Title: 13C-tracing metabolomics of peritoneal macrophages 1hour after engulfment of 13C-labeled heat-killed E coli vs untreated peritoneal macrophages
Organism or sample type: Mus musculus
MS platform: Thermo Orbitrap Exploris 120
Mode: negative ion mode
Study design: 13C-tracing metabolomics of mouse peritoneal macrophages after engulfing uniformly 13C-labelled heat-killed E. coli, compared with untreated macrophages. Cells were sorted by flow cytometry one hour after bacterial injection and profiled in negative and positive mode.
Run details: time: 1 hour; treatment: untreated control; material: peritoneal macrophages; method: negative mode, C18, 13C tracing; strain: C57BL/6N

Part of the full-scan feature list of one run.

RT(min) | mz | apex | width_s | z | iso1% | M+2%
4.06 | 192.911 | 2.6e5 | 3 | - | - | -
4.07 | 127.001 | 4.5e5 | 3 | - | - | -
4.08 | 99.006 | 3.9e5 | 8 | - | - | -
4.08 | 204.971 | 2.5e5 | 18 | - | - | -
4.08 | 181.009 | 1.8e5 | 11 | - | - | -
4.08 | 286.974 | 1.5e5 | 12 | - | - | -
4.08 | 352.946 | 1.1e5 | 10 | - | - | -
4.08 | 328.984 | 9.0e4 | 11 | - | - | -
4.08 | 368.977 | 8.6e4 | 7 | - | - | -
4.08 | 195.906 | 8.2e5 | 9 | - | - | -
4.08 | 270.942 | 1.1e5 | 10 | - | - | -
4.09 | 246.981 | 2.0e5 | 20 | - | - | -
4.09 | 142.020 | 1.2e5 | 10 | - | - | -
4.13 | 83.025 | 4.4e5 | 2 | - | - | -
4.14 | 103.040 | 2.5e5 | 3 | - | - | -
4.15 | 134.895 | 7.9e5 | 1 | - | - | -
4.16 | 127.001 | 3.9e5 | 2 | 1 | 5 | -
4.16 | 106.041 | 2.1e5 | 13 | - | - | -
4.16 | 109.041 | 1.5e5 | 12 | - | - | -
4.17 | 117.929 | 5.9e5 | 9 | - | - | -
4.17 | 99.006 | 2.7e5 | 1 | - | - | -
4.18 | 97.041 | 1.0e5 | 10 | - | - | -
4.19 | 127.001 | 3.7e5 | 7 | - | - | -
4.19 | 195.906 | 6.2e5 | 35 | - | - | -
4.20 | 162.893 | 2.2e5 | 20 | - | - | -
4.21 | 192.911 | 2.3e5 | 7 | - | - | -
4.21 | 126.965 | 7.3e5 | 2 | - | - | -
4.22 | 89.024 | 2.4e5 | 2 | - | - | -
4.22 | 159.894 | 1.4e5 | 31 | - | - | -
4.23 | 101.024 | 1.6e5 | 4 | 1 | 9 | -
4.24 | 94.981 | 3.0e5 | 6 | - | - | -
4.24 | 134.895 | 6.0e5 | 3 | - | - | -
4.25 | 134.895 | 5.1e5 | 1 | - | - | -
4.25 | 103.040 | 2.3e5 | 2 | - | - | -
4.26 | 126.965 | 7.5e5 | 4 | - | - | -
4.27 | 114.934 | 2.3e5 | 4 | - | - | -
4.27 | 192.911 | 1.9e5 | 13 | - | - | -
4.27 | 120.032 | 2.3e5 | 1 | - | - | -
4.28 | 155.002 | 2.9e5 | 2 | - | - | -
4.28 | 162.893 | 2.2e5 | 3 | - | - | -
4.29 | 120.032 | 2.5e5 | 7 | - | - | -
4.29 | 134.895 | 5.0e5 | 3 | - | - | -
4.30 | 89.024 | 2.4e5 | 5 | - | - | -
4.31 | 80.917 | 9.5e5 | 3 | - | - | -
4.31 | 126.965 | 7.5e5 | 3 | - | - | -
4.31 | 127.001 | 3.5e5 | 7 | - | - | -
4.31 | 103.040 | 2.6e5 | 4 | - | - | -
4.33 | 68.014 | 2.1e5 | 12 | - | - | -
4.33 | 173.046 | 2.0e5 | 3 | - | - | -
4.33 | 80.917 | 9.2e5 | 2 | - | - | -
4.34 | 94.981 | 2.7e5 | 3 | - | - | -
4.34 | 126.965 | 7.4e5 | 2 | - | - | -
4.35 | 162.893 | 2.1e5 | 3 | - | - | -
4.35 | 114.934 | 2.0e5 | 3 | - | - | -
4.36 | 78.919 | 9.2e5 | 3 | - | - | -
4.36 | 126.965 | 7.4e5 | 2 | - | - | -
4.36 | 89.024 | 2.4e5 | 3 | 1 | 5 | -
4.36 | 68.014 | 2.1e5 | 1 | - | - | -
4.36 | 126.905 | 1.4e5 | 14 | - | - | -
4.38 | 134.895 | 4.3e5 | 1 | - | - | -
4.38 | 162.893 | 1.8e5 | 1 | - | - | -
4.39 | 136.892 | 1.3e5 | 2 | - | - | -
4.40 | 80.917 | 9.2e5 | 2 | - | - | -
4.40 | 162.893 | 1.9e5 | 3 | - | - | -
4.40 | 126.965 | 7.4e5 | 2 | - | - | -
4.40 | 134.895 | 4.4e5 | 3 | - | - | -
4.40 | 94.981 | 2.7e5 | 6 | - | - | -
4.41 | 96.970 | 3.4e5 | 4 | - | - | -
4.41 | 89.024 | 2.4e5 | 3 | - | - | -
4.41 | 129.056 | 1.8e5 | 22 | - | - | -
4.41 | 126.905 | 1.5e5 | 4 | - | - | -
4.41 | 127.001 | 3.3e5 | 1 | - | - | -
4.41 | 173.046 | 1.9e5 | 4 | - | - | -
4.43 | 127.001 | 3.4e5 | 2 | - | - | -
4.44 | 117.929 | 4.5e5 | 28 | - | - | -
4.44 | 109.041 | 1.4e5 | 10 | - | - | -
4.44 | 80.917 | 9.5e5 | 1 | - | - | -
4.44 | 89.024 | 2.4e5 | 1 | - | - | -
4.45 | 78.919 | 9.0e5 | 6 | - | - | -
4.46 | 134.895 | 5.2e5 | 1 | - | - | -
4.46 | 89.024 | 2.4e5 | 1 | - | - | -
4.47 | 68.014 | 2.1e5 | 2 | - | - | -
4.48 | 94.981 | 2.5e5 | 2 | - | - | -
4.48 | 112.986 | 1.4e5 | 22 | - | - | -
4.48 | 126.965 | 7.4e5 | 2 | - | - | -
4.48 | 96.970 | 3.2e5 | 3 | - | - | -
4.49 | 127.001 | 3.4e5 | 5 | - | - | -
4.50 | 89.024 | 2.6e5 | 5 | 1 | 4 | -
4.50 | 114.934 | 2.0e5 | 13 | - | - | -
4.50 | 162.893 | 1.8e5 | 7 | - | - | -
4.51 | 80.917 | 9.5e5 | 3 | - | - | -
4.51 | 94.981 | 2.5e5 | 7 | - | - | -
4.51 | 126.965 | 7.2e5 | 2 | - | - | -
4.54 | 96.960 | 1.3e5 | 9 | - | - | -
4.54 | 68.014 | 1.9e5 | 4 | - | - | -
4.54 | 173.046 | 1.8e5 | 8 | - | - | -
4.54 | 74.025 | 1.2e5 | 32 | - | - | -
4.54 | 78.919 | 9.4e5 | 4 | - | - | -
4.55 | 145.051 | 1.3e5 | 24 | - | - | -
4.57 | 155.002 | 2.6e5 | 8 | - | - | -
4.57 | 126.965 | 7.2e5 | 4 | - | - | -
4.60 | 80.917 | 9.5e5 | 7 | - | - | -
4.60 | 68.014 | 1.7e5 | 1 | - | - | -
4.60 | 96.970 | 3.2e5 | 5 | - | - | -
4.61 | 127.001 | 3.4e5 | 22 | - | - | -
4.61 | 121.030 | 1.1e5 | 27 | - | - | -
4.62 | 136.892 | 1.4e5 | 2 | - | - | -
4.63 | 89.024 | 2.5e5 | 5 | - | - | -
4.63 | 173.046 | 1.8e5 | 6 | - | - | -
4.63 | 114.934 | 1.7e5 | 3 | - | - | -
4.64 | 134.895 | 4.6e5 | 6 | - | - | -
4.65 | 126.965 | 7.1e5 | 2 | - | - | -
4.65 | 94.981 | 2.3e5 | 4 | - | - | -
4.67 | 78.919 | 9.2e5 | 7 | - | - | -
4.67 | 126.965 | 7.4e5 | 2 | - | - | -
4.69 | 94.981 | 2.3e5 | 2 | - | - | -
4.70 | 68.014 | 2.0e5 | 14 | - | - | -
4.71 | 155.002 | 2.2e5 | 5 | - | - | -
4.71 | 89.024 | 2.4e5 | 12 | - | - | -
4.72 | 78.919 | 8.5e5 | 1 | - | - | -
4.72 | 126.965 | 7.1e5 | 2 | - | - | -
4.72 | 94.981 | 2.2e5 | 3 | - | - | -
4.72 | 114.934 | 1.7e5 | 3 | - | - | -
4.73 | 96.970 | 2.9e5 | 11 | - | - | -
4.74 | 78.919 | 8.8e5 | 1 | - | - | -
4.74 | 98.025 | 1.8e5 | 38 | - | - | -
4.76 | 80.917 | 9.2e5 | 2 | - | - | -
4.76 | 126.965 | 7.1e5 | 3 | - | - | -
4.77 | 94.981 | 2.0e5 | 2 | - | - | -
4.77 | 173.046 | 1.9e5 | 5 | - | - | -
4.78 | 155.002 | 2.2e5 | 12 | - | - | -
4.79 | 126.965 | 7.2e5 | 3 | - | - | -
4.81 | 80.917 | 9.5e5 | 3 | - | - | -
4.81 | 162.893 | 1.5e5 | 12 | - | - | -
4.82 | 94.981 | 2.1e5 | 11 | - | - | -
4.82 | 173.046 | 1.7e5 | 7 | - | - | -
4.83 | 96.970 | 2.7e5 | 1 | - | - | -
4.86 | 126.965 | 7.2e5 | 2 | - | - | -
4.87 | 89.024 | 2.3e5 | 3 | - | - | -
4.87 | 114.934 | 1.7e5 | 11 | - | - | -
4.88 | 126.965 | 6.7e5 | 1 | - | - | -
4.89 | 96.970 | 2.7e5 | 4 | - | - | -
4.90 | 80.917 | 9.3e5 | 7 | - | - | -
4.91 | 126.965 | 7.2e5 | 6 | - | - | -
4.91 | 173.046 | 1.7e5 | 3 | - | - | -
4.92 | 134.895 | 5.0e5 | 6 | - | - | -
4.95 | 121.030 | 8.5e4 | 2 | - | - | -
4.96 | 89.024 | 2.2e5 | 3 | - | - | -
4.97 | 80.917 | 9.0e5 | 2 | - | - | -
